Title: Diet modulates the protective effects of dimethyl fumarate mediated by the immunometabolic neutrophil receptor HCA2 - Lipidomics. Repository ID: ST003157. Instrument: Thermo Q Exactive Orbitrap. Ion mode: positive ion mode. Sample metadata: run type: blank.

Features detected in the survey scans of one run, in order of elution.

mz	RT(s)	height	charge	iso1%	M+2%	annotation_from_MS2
1194.822	525	2.4e5	1	81	33
1215.751	525	1.6e5	1	76	37
1199.776	525	1.5e5	1	76	33
522.598	529	6.5e4	1	41	8
998.291	535	6.3e5	1	94	89
651.570	552	6.9e4	1	41	-
569.383	554	6.9e4	1	37	9
610.185	586	6.9e5	1	58	40
723.506	608	2.1e5	-	-	-
551.327	608	1.5e5	-	-	-
726.461	612	1.8e5	-	-	-
1072.305	614	6.7e5	1	104	96
525.391	615	7.7e4	-	-	-
520.435	616	1.1e5	1	41	-
701.408	620	3.0e5	1	50	-
727.464	620	8.5e4	-	-	-
1347.879	620	6.3e4	1	108	51
663.452	621	3.1e6	1	46	11	Tris(2,4-di-tert-butylphenyl)phosphate, C42H63O4P [M+H]+
685.434	621	2.1e6	1	45	12
680.479	621	4.8e5	1	49	13
607.390	621	4.8e5	1	45	10
722.500	621	2.6e5	-	-	-
708.510	621	1.3e5	1	44	12
495.265	621	7.2e4	-	-	-
736.541	621	7.1e4	1	57	21
552.331	621	6.5e4	-	-	-
724.511	621	6.2e4	1	27	-
553.423	626	7.5e4	1	50	-
687.565	631	8.5e4	1	46	12
665.583	632	3.8e5	1	44	11	C40H77N2O5+
709.547	632	8.7e4	1	48	10
691.599	648	1.0e5	1	47	11
473.399	648	8.5e4	1	32	-
861.469	649	7.1e4	1	50	21
845.494	650	8.0e5	1	53	16
823.513	650	5.0e5	1	58	17
684.204	667	1.0e6	1	66	48
1146.331	697	4.6e5	1	108	107
624.238	703	1.1e5	1	60	40
916.748	766	5.8e4	1	51	16
758.223	770	1.1e6	1	74	60
1221.350	786	4.0e5	1	99	70
1220.349	786	3.2e5	-	-	-
698.258	813	1.1e5	1	66	49
565.569	834	7.6e4	1	39	10
587.551	834	6.8e4	1	40	-
1294.367	867	2.8e5	1	126	-
832.242	873	1.2e6	1	76	64
591.497	881	1.9e5	1	37	8
548.505	881	8.6e4	1	32	-
553.461	881	8.6e4	1	39	-
617.513	890	7.4e4	1	43	-
643.529	893	1.3e5	1	41	9
772.277	909	1.2e5	1	71	55
1368.389	925	3.2e5	1	130	-
906.262	941	1.3e6	1	91	81
647.462	949	7.1e4	1	48	-
593.601	954	9.0e4	1	41	9
615.583	954	5.5e4	1	47	-
1442.408	970	2.3e5	1	137	-
846.297	976	1.3e5	1	83	67
619.530	985	2.6e5	1	41	7
980.281	993	1.6e6	1	94	85
749.551	1003	4.0e5	1	52	14
744.596	1003	1.4e5	1	56	17
727.569	1003	1.2e5	1	55	19
1516.427	1004	2.1e5	1	146	-
709.545	1020	1.5e5	1	45	11
693.549	1022	1.0e5	1	43	9
671.568	1022	7.8e4	1	42	-
920.317	1026	1.4e5	1	89	79
661.540	1029	5.6e4	1	51	-
1590.443	1035	1.7e5	1	155	-
1054.301	1036	1.6e6	1	102	101
549.524	1053	6.9e4	-	-	-
1664.466	1059	1.1e5	1	163	-
647.561	1064	2.0e5	1	41	10
994.335	1065	1.7e5	1	95	88
913.749	1069	3.4e5	1	57	21
908.794	1069	2.6e5	1	58	24
1128.320	1071	1.6e6	1	109	-
628.376	1072	4.1e5	1	42	10
1739.485	1080	1.7e5	1	127	-
1738.485	1080	9.0e4	-	-	-
889.750	1086	5.5e4	1	70	-
737.576	1089	3.8e5	1	47	12
732.620	1089	1.4e5	1	54	12
721.580	1092	9.5e5	1	45	13
699.598	1092	7.7e5	1	47	12
1068.353	1098	2.1e5	1	103	98
1202.339	1100	1.6e6	1	116	-
1812.500	1100	1.1e5	1	171	-
617.568	1124	6.0e4	1	43	-
941.781	1125	2.3e5	1	64	21
1142.372	1125	2.1e5	1	107	-
936.826	1125	2.0e5	1	71	22
1276.358	1126	1.2e6	1	126	-
717.603	1126	9.8e4	1	43	14
577.555	1126	9.2e4	1	37	-
743.619	1133	8.7e4	1	52	-
738.663	1133	5.5e4	1	52	-
917.781	1137	1.0e5	1	55	17
769.635	1140	1.4e5	1	53	-
764.679	1140	1.1e5	1	52	-
795.650	1147	1.4e5	1	55	-
790.694	1147	1.1e5	1	56	-
1351.378	1148	1.4e6	1	111	86
1350.377	1148	1.0e6	-	-	-
1216.391	1148	2.1e5	1	113	-
752.679	1148	7.3e4	1	53	-
842.711	1148	5.9e4	1	82	-
758.637	1148	5.5e4	-	-	-
847.666	1148	5.4e4	1	58	-
921.754	1151	5.9e4	1	58	-
757.634	1158	9.6e4	-	-	-
1063.811	1161	5.7e4	2	132	-
856.726	1162	5.4e4	-	-	-
783.650	1165	1.6e5	1	53	-
778.694	1165	1.3e5	1	57	-
1424.395	1166	8.7e5	1	140	-
1290.410	1168	2.0e5	1	122	-
809.665	1169	1.2e5	1	54	-
804.710	1170	1.1e5	1	53	-
745.634	1177	1.9e5	1	50	13
740.678	1179	1.5e5	1	50	13
771.649	1183	3.9e5	1	52	-
766.694	1183	3.1e5	1	51	-
1137.825	1183	7.6e4	2	138	-
703.622	1183	7.6e4	1	39	-
1499.413	1184	1.1e6	1	120	100
1498.412	1184	7.6e5	-	-	-
945.810	1184	6.6e4	1	63	-
1365.428	1185	2.8e5	1	114	81
1364.427	1185	2.0e5	-	-	-
870.742	1185	1.1e5	-	-	-
875.697	1185	9.5e4	-	-	-
797.664	1187	7.5e5	1	54	-
792.708	1187	6.5e5	1	55	-
605.586	1187	1.1e5	1	38	-
813.639	1187	6.5e4	1	52	-
880.718	1187	5.8e4	1	51	-
885.674	1188	7.9e4	1	74	-
823.679	1192	4.7e5	1	55	-
818.724	1192	4.6e5	1	53	-
871.739	1192	1.4e5	1	55	-
866.781	1192	8.0e4	1	60	-
759.648	1198	2.1e5	1	48	-
754.692	1198	1.6e5	1	59	15
1572.429	1199	7.0e5	1	152	-
901.726	1199	2.9e5	1	61	-
1438.444	1199	2.2e5	1	141	-
896.769	1200	2.9e5	1	64	-
923.768	1200	6.1e4	-	-	-
2406.647	1200	6.0e4	1	121	-
780.708	1202	4.3e5	1	57	-	TG 45:1, C48H90O6 [M+NH4]+
785.663	1203	4.6e5	1	60	-
849.695	1203	1.1e5	1	62	-
844.740	1204	1.2e5	1	59	-
884.755	1204	7.9e4	-	-	-
889.711	1204	6.1e4	1	77	-
806.724	1207	6.6e5	1	57	-
811.679	1207	6.3e5	1	57	-
1248.853	1207	7.0e4	2	127	-
554.906	1207	6.7e4	-	-	-
837.694	1208	2.7e5	1	57	-
832.739	1210	3.2e5	1	57	-
1512.464	1210	2.3e5	1	139	-
1647.449	1211	9.0e5	1	135	-
1646.448	1211	5.4e5	-	-	-
1286.859	1214	1.0e5	2	101	-
1288.860	1214	8.3e4	1	33	-
1005.827	1214	6.6e4	1	68	-
1285.862	1214	6.4e4	-	-	-
2555.681	1214	5.4e4	1	64	85
955.758	1215	6.3e4	-	-	-
773.663	1216	6.5e5	1	51	15
495.440	1216	9.4e4	1	41	-
768.707	1218	6.9e5	1	47	14
1587.480	1219	3.6e5	1	129	104
1586.481	1219	2.1e5	-	-	-
645.599	1219	8.6e4	-	-	-
950.802	1219	8.0e4	-	-	-
1322.869	1219	7.5e4	2	143	-
1326.366	1219	6.2e4	-	-	-
705.582	1220	2.0e6	1	46	13
794.723	1220	1.6e6	1	56	-
799.678	1220	1.5e6	1	52	-
700.627	1220	1.0e6	1	42	10
1720.465	1220	5.7e5	1	162	-
683.600	1220	3.7e5	1	48	11
521.456	1220	1.7e5	1	30	-
815.653	1220	8.4e4	1	54	-
920.843	1220	7.6e4	-	-	-
858.755	1220	6.0e4	1	67	-
731.651	1220	5.6e4	1	64	-
1046.788	1222	5.4e4	-	-	-
820.738	1224	2.1e6	1	56	-	C51H98NO6+
825.693	1224	1.7e6	1	55	-
851.709	1224	6.7e5	1	57	-
841.668	1224	1.1e5	1	44	-
1360.378	1224	1.1e5	2	130	-
1362.875	1224	8.7e4	-	-	-
846.754	1225	8.7e5	1	61	-	TG 50:3, C53H96O6 [M+NH4]+
633.615	1225	1.5e5	-	-	-
547.471	1225	1.2e5	1	47	-
872.769	1227	5.6e5	1	54	-
903.740	1227	5.3e5	1	63	-
1660.498	1227	2.5e5	1	147	-
894.809	1227	2.0e5	1	58	-
919.711	1227	5.9e4	-	-	-
913.787	1227	5.7e4	-	-	-
898.786	1228	8.0e5	1	56	-
1794.484	1228	4.4e5	1	169	-
877.725	1228	3.7e5	1	62	-
1397.387	1228	8.6e4	2	165	-
589.590	1228	6.4e4	-	-	-
608.878	1229	8.6e4	-	-	-
782.722	1231	9.3e5	1	54	18	TG 45:0, C48H92O6 [M+NH4]+
787.678	1231	7.8e5	1	51	17
509.455	1231	1.4e5	1	41	-
1434.398	1232	6.5e4	2	186	-
808.738	1234	1.7e6	1	55	-
813.693	1234	1.3e6	1	50	-
1735.518	1234	3.3e5	1	121	-
1734.516	1234	1.8e5	-	-	-
619.582	1234	5.9e4	1	56	-
1383.006	1234	5.6e4	1	62	-
834.754	1235	1.3e6	1	55	-
839.709	1235	9.2e5	1	58	-
1869.502	1235	6.9e5	1	138	-
1868.501	1235	3.7e5	-	-	-
535.471	1235	1.5e5	1	45	-
1471.405	1235	6.9e4	2	219	-
829.668	1235	6.5e4	1	58	-
865.725	1238	2.4e5	1	61	-
758.732	1238	6.0e4	1	63	-
1808.537	1239	1.6e5	1	172	-
1510.414	1239	1.4e5	1	46	-
1510.911	1239	1.2e5	-	-	-
1508.413	1239	7.3e4	2	138	-
1033.861	1239	5.9e4	1	68	-
932.798	1239	5.7e4	-	-	-
860.769	1240	3.5e5	1	62	-
1943.520	1242	5.8e5	1	134	-
1942.520	1242	2.7e5	-	-	-
1545.924	1243	1.0e5	2	107	-
523.471	1244	5.3e5	1	43	-
1583.432	1244	1.8e5	-	-	-
1882.551	1244	1.6e5	1	178	-
886.787	1244	8.2e4	1	85	-
1371.006	1244	6.1e4	1	64	-
796.738	1246	2.2e6	1	56	17	TG 46:0, C49H94O6 [M+NH4]+
801.693	1246	1.6e6	1	53	17
926.800	1246	1.5e5	-	-	-
1583.932	1246	1.5e5	-	-	-
817.668	1246	9.1e4	1	39	-
931.755	1246	8.2e4	1	62	-
921.726	1246	7.2e4	1	67	-
721.576	1246	5.9e4	-	-	-
822.753	1247	3.3e6	1	55	-
827.708	1247	2.3e6	1	54	-
900.800	1247	1.7e6	1	63	-
905.755	1247	1.2e6	1	57	-
2017.537	1247	6.2e5	1	141	-
549.487	1247	4.6e5	1	43	-
2016.537	1247	2.9e5	-	-	-
575.502	1247	1.8e5	1	44	-
601.518	1247	1.6e5	1	35	-
1621.439	1247	1.3e5	2	121	-
843.683	1247	1.1e5	1	53	-
848.769	1249	2.5e6	1	60	-	TG 50:2, C53H98O6 [M+NH4]+
853.724	1249	1.7e6	1	59	-
874.784	1249	1.5e6	1	61	-
879.740	1249	1.1e6	1	58	-
1620.938	1249	1.4e5	1	114	69
927.800	1250	2.0e5	1	36	-
1956.570	1250	1.4e5	1	176	-
1656.952	1250	1.4e5	2	110	-
922.842	1250	1.3e5	1	55	45
673.629	1250	8.8e4	1	61	-
869.698	1250	7.5e4	1	67	-
1423.037	1250	6.4e4	1	79	-
895.712	1250	6.1e4	-	-	-
2090.554	1252	2.5e5	1	201	-
788.854	1252	5.6e4	-	-	-
2031.593	1254	2.7e5	1	112	-
2030.590	1254	1.3e5	-	-	-
661.645	1255	1.4e5	1	46	-
1730.471	1255	8.8e4	2	167	-
622.894	1255	6.7e4	-	-	-
810.753	1256	2.0e6	1	55	16
815.708	1256	1.3e6	1	54	17
841.724	1256	1.1e6	1	57	-
537.487	1256	4.3e5	1	36	-
2164.573	1256	2.3e5	1	199	-
2104.606	1256	9.9e4	-	-	-
702.663	1256	6.1e4	-	-	-
836.768	1258	1.8e6	1	57	-	TG 49:1, C52H98O6 [M+NH4]+
867.740	1258	5.0e5	1	65	-
2105.609	1258	2.1e5	1	145	-
1767.977	1258	9.4e4	-	-	-
831.683	1258	5.4e4	-	-	-
862.784	1259	9.9e5	1	58	-	C54H104NO6+
2240.593	1259	5.4e5	1	119	-
1806.488	1259	1.9e5	1	78	35
893.755	1259	1.3e5	1	63	-
1804.989	1259	9.7e4	1	149	-
2247.587	1259	8.0e4	-	-	-
2181.627	1261	2.7e5	1	108	78
563.502	1261	1.9e5	1	38	-
1841.995	1261	1.0e5	2	127	-
663.607	1261	7.6e4	-	-	-
940.814	1261	5.4e4	-	-	-
888.800	1262	2.5e5	1	62	-
1880.505	1262	2.2e5	-	-	-
617.620	1262	1.1e5	-	-	-
959.828	1262	6.9e4	-	-	-
595.509	1262	5.8e4	-	-	-
941.817	1262	5.8e4	-	-	-
2313.612	1263	4.2e5	1	161	-
2256.641	1263	3.1e5	-	-	-
633.636	1263	2.2e5	1	51	-
2258.642	1263	2.2e5	-	-	-
2253.647	1263	1.9e5	-	-	-
2312.610	1263	1.7e5	-	-	-
1881.002	1263	1.6e5	-	-	-
729.691	1263	1.0e5	-	-	-
906.827	1263	9.7e4	-	-	-
607.546	1263	7.4e4	-	-	-
764.782	1263	6.3e4	-	-	-
786.762	1263	5.5e4	-	-	-
902.815	1265	7.1e6	1	62	21	TG 54:3, C57H104O6 [M+NH4]+
907.770	1265	3.1e6	1	66	-
603.533	1265	9.2e5	1	43	-	C39H72O5 [M+H-H2O]+
1917.516	1265	1.7e5	-	-	-
1917.012	1265	1.5e5	1	114	-
910.777	1265	1.5e5	-	-	-
923.742	1265	1.3e5	1	72	-
607.391	1265	6.6e4	-	-	-
918.812	1265	6.2e4	-	-	-
539.446	1265	6.1e4	-	-	-
881.755	1266	2.2e6	1	59	-
2387.630	1266	4.1e5	1	153	-
661.668	1266	2.6e5	1	54	-
955.833	1266	1.1e5	-	-	-
871.713	1266	6.7e4	-	-	-
876.800	1268	4.7e6	1	57	-	TG 52:2, C55H102O6 [M+NH4]+
824.768	1268	4.1e6	1	53	16
829.724	1268	2.1e6	1	54	16
551.502	1268	1.2e6	1	37	8
577.518	1268	6.7e5	1	43	-
2402.685	1268	2.6e5	1	124	-
2029.042	1268	1.9e5	-	-	-
1990.536	1268	1.1e5	2	126	-
897.728	1268	1.1e5	-	-	-
845.698	1268	1.0e5	-	-	-
1321.984	1268	6.9e4	-	-	-
856.599	1268	6.3e4	1	67	-
647.613	1268	6.2e4	-	-	-
850.784	1269	3.4e6	1	57	-
855.739	1269	1.6e6	1	62	-
2461.648	1269	3.3e5	1	192	-
2064.550	1269	1.1e5	2	130	-
933.788	1269	9.6e4	1	70	-
621.600	1269	9.3e4	-	-	-
591.532	1269	7.5e4	-	-	-
635.576	1269	6.8e4	-	-	-
730.694	1269	6.8e4	-	-	-
677.663	1269	6.8e4	-	-	-
914.817	1269	6.2e4	-	-	-
511.472	1269	5.4e4	-	-	-
959.785	1269	5.3e4	-	-	-
823.512	1270	1.5e5	1	64	-
954.831	1270	1.5e5	-	-	-
2102.057	1270	1.3e5	2	138	-
2475.693	1270	1.3e5	1	147	-
2534.668	1270	1.2e5	1	245	-
2104.558	1270	1.1e5	-	-	-
701.660	1270	1.1e5	-	-	-
811.614	1270	7.3e4	-	-	-
493.459	1270	6.5e4	-	-	-
521.490	1270	5.5e4	-	-	-
928.832	1272	1.6e5	1	68	-
690.705	1272	1.4e5	1	41	-
2139.572	1272	1.3e5	-	-	-
2550.720	1272	1.2e5	1	154	-
884.631	1272	1.0e5	-	-	-
715.693	1272	5.7e4	-	-	-
565.517	1273	2.6e5	1	41	-
2616.683	1273	1.9e5	-	-	-
1421.978	1273	7.4e4	-	-	-
649.633	1273	7.2e4	-	-	-
567.478	1273	7.1e4	-	-	-
2215.093	1273	7.1e4	2	148	-
691.639	1273	6.7e4	-	-	-
895.772	1275	1.5e5	1	76	-
2627.738	1275	1.2e5	-	-	-
2251.103	1275	9.9e4	1	94	-
2251.597	1275	9.7e4	-	-	-
718.710	1275	6.6e4	-	-	-
